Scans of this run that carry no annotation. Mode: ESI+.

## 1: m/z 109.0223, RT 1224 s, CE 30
(67.0542, 999)
(77.0009, 835)
(67.9351, 619)
(77.9227, 423)

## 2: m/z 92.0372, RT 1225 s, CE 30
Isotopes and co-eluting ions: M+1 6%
(52.0186, 999)
(89.0024, 765)
(92.0373, 173)
(79.9970, 128)
(90.0012, 105)
(59.9306, 101)
(65.0263, 79)

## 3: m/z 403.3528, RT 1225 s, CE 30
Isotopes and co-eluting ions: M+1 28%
(210.0494, 999)
(107.9666, 866)
(252.8299, 430)
(69.0693, 426)

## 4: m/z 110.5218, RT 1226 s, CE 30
(88.0047, 999)
(78.9993, 200)
(97.0098, 158)
(77.9991, 154)
(87.0045, 147)

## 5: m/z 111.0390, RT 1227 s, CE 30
(88.0047, 999)
(78.9993, 207)
(97.0098, 126)

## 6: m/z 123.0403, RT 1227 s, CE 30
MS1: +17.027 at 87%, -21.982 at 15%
(95.0497, 999)

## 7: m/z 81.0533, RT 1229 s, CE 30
(81.0533, 999)
(56.9651, 587)
(54.0341, 133)
(70.0127, 31)
(79.0185, 21)
(79.0546, 21)

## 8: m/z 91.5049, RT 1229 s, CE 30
(89.0023, 999)
(52.0185, 554)
(79.9968, 178)
(65.0258, 78)
(59.9304, 72)
(56.9649, 49)

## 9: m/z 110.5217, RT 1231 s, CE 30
(88.0046, 999)
(78.9993, 214)
(87.0045, 152)
(97.0098, 132)
(77.9991, 125)

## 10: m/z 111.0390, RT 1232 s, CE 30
(88.0047, 999)
(78.9993, 199)
(97.0097, 145)

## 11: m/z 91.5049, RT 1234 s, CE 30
(89.0024, 999)
(52.0185, 484)
(79.9969, 117)
(59.9303, 116)
(65.0260, 74)
(88.0047, 64)
(90.0041, 42)

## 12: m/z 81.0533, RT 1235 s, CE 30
(81.0533, 999)
(56.9651, 530)
(54.0341, 116)
(70.0126, 24)
(79.0180, 23)
(54.0422, 21)

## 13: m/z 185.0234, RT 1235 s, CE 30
(117.9797, 999)
(116.9720, 181)
(161.9697, 179)
(84.9602, 118)
(99.9694, 107)
(143.9594, 103)
(139.9879, 57)
(162.0073, 46)
(143.9970, 44)
(127.9755, 34)
(140.9960, 33)
(98.9614, 32)

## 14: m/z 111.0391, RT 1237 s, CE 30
(88.0046, 999)
(78.9993, 225)
(97.0098, 155)

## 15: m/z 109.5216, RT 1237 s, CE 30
(87.0045, 999)
(77.9991, 840)
(105.0035, 75)
(77.0013, 70)
(67.0542, 69)
(100.0249, 60)
(86.0067, 55)
(67.9351, 55)
(68.9823, 48)
(85.0073, 42)

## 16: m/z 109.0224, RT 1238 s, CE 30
(67.0542, 999)
(77.0009, 929)
(87.0044, 861)
(86.0067, 820)
(67.9349, 739)
(60.9006, 491)
(62.9595, 460)
(84.8695, 391)

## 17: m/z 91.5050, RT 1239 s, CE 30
(89.0024, 999)
(52.0186, 468)
(79.9969, 150)
(59.9305, 120)
(88.0046, 68)
(65.0261, 44)

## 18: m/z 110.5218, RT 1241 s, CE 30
(88.0047, 999)
(78.9993, 245)
(77.9992, 176)
(97.0097, 144)
(87.0046, 141)

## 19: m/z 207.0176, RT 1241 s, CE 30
(115.9641, 999)
(73.0284, 233)
(165.9902, 231)
(109.0323, 198)

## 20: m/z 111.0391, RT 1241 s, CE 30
(88.0047, 999)
(78.9994, 203)
(97.0098, 135)

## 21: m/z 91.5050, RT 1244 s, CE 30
(89.0024, 999)
(52.0186, 447)
(59.9305, 122)
(79.9972, 118)
(83.9872, 46)
(57.9349, 45)

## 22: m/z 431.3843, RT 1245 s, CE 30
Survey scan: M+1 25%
(107.9671, 999)
(245.1792, 221)
(298.1690, 219)
(81.0701, 200)

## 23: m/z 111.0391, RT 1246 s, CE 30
(88.0047, 999)
(78.9993, 214)
(97.0098, 131)

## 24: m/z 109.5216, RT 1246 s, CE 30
(87.0045, 999)
(77.9991, 826)
(67.0544, 56)
(100.0247, 50)
(105.0034, 49)
(68.9936, 42)
(67.9350, 41)
(82.0145, 41)
(74.0043, 37)
(65.9926, 36)
(77.0014, 36)
(68.9821, 35)

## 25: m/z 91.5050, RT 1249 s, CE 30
(89.0023, 999)
(52.0186, 538)
(79.9970, 240)
(59.9306, 64)
(65.0262, 58)

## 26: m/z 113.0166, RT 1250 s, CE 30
(90.0010, 999)
(89.0023, 265)
(72.9372, 199)
(99.0659, 142)

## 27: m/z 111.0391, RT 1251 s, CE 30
(88.0047, 999)
(78.9993, 194)
(97.0098, 136)

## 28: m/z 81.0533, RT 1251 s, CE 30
(81.0533, 999)
(56.9651, 594)
(54.0341, 155)
(70.0126, 25)
(79.0545, 21)

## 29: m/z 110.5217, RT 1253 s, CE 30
(88.0046, 999)
(78.9993, 220)
(87.0044, 165)
(77.9991, 135)
(97.0098, 130)

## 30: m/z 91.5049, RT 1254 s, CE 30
(89.0023, 999)
(52.0185, 507)
(79.9970, 226)
(59.9306, 113)
(88.0045, 65)

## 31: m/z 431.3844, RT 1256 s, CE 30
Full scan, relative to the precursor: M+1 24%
(107.9668, 999)
(208.2826, 754)
(303.4822, 266)
(83.1821, 210)
(277.8478, 193)
(68.5964, 185)
(114.4190, 180)
(51.2706, 176)
(141.0035, 170)
(290.6217, 170)
(51.5732, 153)

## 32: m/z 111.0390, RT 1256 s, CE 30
(88.0047, 999)
(78.9993, 195)
(97.0098, 141)

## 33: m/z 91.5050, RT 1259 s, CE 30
(89.0024, 999)
(52.0186, 477)
(79.9968, 199)
(59.9305, 91)
(65.0260, 47)

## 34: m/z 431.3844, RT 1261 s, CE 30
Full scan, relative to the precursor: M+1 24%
(107.9668, 999)
(318.7784, 278)
(70.9201, 267)
(175.1469, 264)

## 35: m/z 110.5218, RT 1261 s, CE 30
(88.0046, 999)
(78.9993, 220)
(77.9992, 173)
(87.0044, 166)
(97.0098, 136)

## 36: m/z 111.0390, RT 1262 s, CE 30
(88.0046, 999)
(78.9993, 207)
(97.0097, 139)

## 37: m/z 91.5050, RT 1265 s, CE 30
(89.0024, 999)
(52.0186, 487)
(79.9969, 200)
(59.9306, 74)
(65.0261, 63)

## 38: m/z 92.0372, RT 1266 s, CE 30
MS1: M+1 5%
(89.0024, 999)
(52.0186, 872)
(59.9305, 140)
(92.0372, 123)
(79.9971, 121)
(90.0012, 118)
(65.0263, 60)
(68.0519, 45)
(55.9916, 40)

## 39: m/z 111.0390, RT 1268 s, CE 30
(88.0046, 999)
(78.9993, 218)
(97.0097, 118)

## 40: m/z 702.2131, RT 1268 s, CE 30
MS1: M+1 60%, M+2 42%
(355.0701, 999)
(371.1003, 726)
(73.0468, 588)
(429.0899, 561)
(285.0090, 511)
(299.0611, 508)
(359.0288, 376)
(91.0576, 363)
(223.0641, 340)
(225.0434, 284)
(297.0826, 213)
(445.1197, 178)
(281.0508, 144)
(149.0441, 130)
(167.0556, 124)
(341.0183, 108)
(268.9789, 70)
(343.0017, 66)
(359.0705, 66)
(321.7500, 65)
(99.8828, 56)
(73.9421, 54)
(59.9305, 49)

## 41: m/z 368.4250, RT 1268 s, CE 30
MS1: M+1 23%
(368.4254, 999)
(107.9670, 20)
(60.0809, 20)
(316.7302, 16)
(61.0630, 15)

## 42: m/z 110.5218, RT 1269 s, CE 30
(88.0046, 999)
(78.9993, 252)
(77.9991, 193)
(87.0044, 170)
(97.0098, 148)

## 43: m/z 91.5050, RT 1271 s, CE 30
(89.0024, 999)
(52.0186, 600)
(79.9970, 282)
(59.9304, 80)
(88.0045, 66)
(65.0263, 62)
(68.8831, 45)
(79.9922, 43)

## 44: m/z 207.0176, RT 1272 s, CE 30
(115.9642, 999)
(55.2530, 182)
(104.4093, 175)
(161.0998, 173)
(51.1148, 151)

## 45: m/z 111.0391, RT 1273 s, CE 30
(88.0047, 999)
(78.9993, 214)
(97.0098, 149)

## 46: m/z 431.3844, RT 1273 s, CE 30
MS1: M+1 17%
(107.9668, 999)
(210.0424, 594)
(87.1443, 318)
(210.0628, 290)
(55.6392, 266)
(71.6497, 253)
(90.4329, 252)
(342.6072, 249)
(59.7083, 247)
(62.8601, 236)
(56.6572, 223)

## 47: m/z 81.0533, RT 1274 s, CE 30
(81.0533, 999)
(56.9651, 618)
(54.0341, 91)
(70.0125, 35)
(79.0182, 22)

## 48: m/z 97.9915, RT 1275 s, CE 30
(81.0705, 999)
(56.9650, 459)
(56.9425, 401)
(87.0044, 312)
(72.9372, 206)
(77.9990, 193)
(90.9476, 139)
(79.0545, 111)
(74.0808, 83)
(88.8983, 76)

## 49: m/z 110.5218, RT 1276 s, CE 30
(88.0047, 999)
(78.9993, 213)
(87.0045, 158)
(97.0099, 145)
(77.9991, 130)

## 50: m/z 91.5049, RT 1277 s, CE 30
(89.0023, 999)
(52.0185, 661)
(79.9971, 239)
(59.9306, 121)
(65.0262, 60)
(59.0063, 58)

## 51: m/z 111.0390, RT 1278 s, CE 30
(88.0047, 999)
(78.9993, 225)
(97.0098, 143)

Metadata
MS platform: Thermo Q Exactive Orbitrap
Run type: pooled QC
This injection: chromatography: Reversed phase; Thermo Hypersil GOLD aQ (100 x 2.1mm,1.9um); material: Feces
Data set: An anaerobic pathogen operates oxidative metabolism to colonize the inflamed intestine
